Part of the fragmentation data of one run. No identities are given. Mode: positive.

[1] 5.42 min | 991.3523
Mass	324.991	485.940	486.792	541.098	648.085	648.779	666.797	733.250	765.274	810.235	810.839	828.319	829.003
INTENSITY	0.18	0.06	0.38	0.02	0.08	0.64	0.13	0.04	0.03	0.14	1.00	0.05	0.22

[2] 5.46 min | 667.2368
Mass	324.947	429.055	485.322	486.751	494.677	504.424	543.017	551.277	552.246	553.337	575.253	576.361	577.227	621.247	624.312	630.505	632.344	633.299	634.329	635.313	636.319	647.344	648.320	649.343	650.358
INTENSITY	0.30	0.02	0.04	1.00	0.02	0.02	0.03	0.04	0.03	0.02	0.04	0.03	0.02	0.03	0.02	0.03	0.02	0.13	0.08	0.09	0.03	0.09	0.11	0.13	0.09

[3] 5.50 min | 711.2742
Mass	365.124	366.160	367.131	392.994	405.144	433.212	451.050	467.042	469.207	487.146	537.083	561.149	579.070	580.089	596.874	651.154	652.307	664.614	675.192	676.198	677.260	678.274	679.236	691.283	693.180	694.242
INTENSITY	0.03	0.02	0.03	0.03	0.09	0.04	0.14	0.10	0.09	0.03	0.03	0.06	0.47	0.05	0.08	0.11	0.03	0.02	1.00	0.14	0.03	0.03	0.03	0.05	0.79	0.14

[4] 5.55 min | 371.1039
Mass	281.179	353.163	355.051	356.017
INTENSITY	0.14	0.02	1.00	0.15

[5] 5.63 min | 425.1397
Mass	201.022	264.066	264.868	293.250	297.210	321.017	333.138	334.020	334.951	336.213	344.275	345.198	347.090	353.147	365.124	367.006	377.097	380.410	381.172	383.451	386.989	388.080	393.096	394.238	395.250	397.876	398.696	404.668	405.299	406.245	407.205	408.120	409.076	413.942	415.362	416.368
INTENSITY	0.07	0.15	0.08	0.09	0.07	0.11	0.08	0.07	0.12	0.48	0.16	1.00	0.10	0.13	0.08	0.19	0.07	0.13	0.39	0.07	0.09	0.07	0.06	0.10	0.08	0.12	0.19	0.09	0.43	0.43	0.53	0.26	0.25	0.17	0.12	0.06

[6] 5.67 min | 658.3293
Mass	451.190	477.260	624.323	625.327	626.300	627.317	638.241	639.271	640.334	641.334
INTENSITY	0.02	0.05	0.54	0.21	1.00	0.33	0.02	0.04	0.08	0.04

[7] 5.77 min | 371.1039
Mass	281.153	355.056	356.020
INTENSITY	0.15	1.00	0.21

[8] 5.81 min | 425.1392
Mass	245.257	255.196	260.984	264.189	293.070	297.158	307.175	310.317	321.111	334.909	335.989	344.220	345.232	353.148	363.174	364.223	365.213	366.431	367.091	368.964	375.352	378.342	379.253	380.873	387.040	391.282	392.377	394.261	395.323	396.291	405.188	406.217	407.217	408.271	409.143	416.053
INTENSITY	0.06	0.08	0.09	0.22	0.07	0.11	0.06	0.06	0.07	0.10	0.36	0.17	1.00	0.18	0.06	0.07	0.08	0.10	0.21	0.09	0.07	0.07	0.06	0.49	0.09	0.07	0.07	0.10	0.06	0.11	0.51	0.39	0.45	0.28	0.20	0.16

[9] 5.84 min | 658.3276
Mass	451.280	477.300	624.336	625.339	626.284	627.279	638.279	639.293	640.306	641.313
INTENSITY	0.02	0.04	0.52	0.20	1.00	0.34	0.02	0.04	0.08	0.03

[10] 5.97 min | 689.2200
Mass	305.246	347.118	348.227	365.127	366.098	434.467	507.251	509.169	510.204	511.225	515.586	516.405	517.503	527.201	528.177	529.190	596.543	597.511	599.082	629.194	630.252	631.206	641.259	655.468	656.386	657.550	658.331	659.368	669.464	670.434	671.276	672.302	673.222
INTENSITY	0.02	0.19	0.02	0.33	0.04	0.05	0.03	0.80	0.15	0.03	0.12	0.06	0.03	0.78	0.17	0.04	0.04	0.18	0.06	1.00	0.25	0.07	0.02	0.04	0.07	0.08	0.78	0.02	0.05	0.05	0.19	0.09	0.03

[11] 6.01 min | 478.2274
Mass	134.144	167.054	169.123	181.188	183.103	246.120	247.143	248.150	261.169	262.147	263.126	272.156	286.198	297.173	298.228	301.174	302.141	306.171	310.145	312.207	314.170	327.197	358.176	370.072	386.040	387.137	400.206	418.221	429.185	446.216	447.272	450.217	458.230	459.329	460.205	461.194
INTENSITY	0.19	0.45	0.17	0.32	0.30	0.22	0.19	0.18	0.18	0.32	0.26	0.19	0.26	0.22	0.21	0.20	0.32	0.26	0.23	0.22	0.20	0.24	0.46	0.42	0.19	0.47	0.16	0.21	0.17	0.42	0.30	0.24	0.45	0.56	1.00	0.38

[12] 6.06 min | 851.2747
Mass	347.088	365.166	509.188	510.159	511.225	527.212	528.191	596.437	623.199	624.199	671.195	672.198	673.244	677.616	678.258	678.940	689.183	690.224	691.296	735.240	736.168	737.258	759.068	759.953	761.342	791.230	792.234	793.263	831.427	832.417	833.295	834.277
INTENSITY	0.03	0.03	0.40	0.09	0.03	0.36	0.07	0.03	0.12	0.04	0.34	0.09	0.02	0.05	0.03	0.02	0.49	0.13	0.04	0.03	0.02	0.04	0.04	0.03	0.03	1.00	0.28	0.08	0.03	0.05	0.14	0.05

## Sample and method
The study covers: Streptomyces cattleya RLe1, Streptomyces mobaraensis RLe3, Streptomyces albospinus RLe7, Kitsatospora nipponensis RLe10
MS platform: Thermo Finnigan LTQ-FT-ICR
This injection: extract: acetonitrile:methanol 1:1; treatment: monoculture (no partner); medium: ISP-2 agar
Title: Lychnophora Endophytes Coculture 01
Accession: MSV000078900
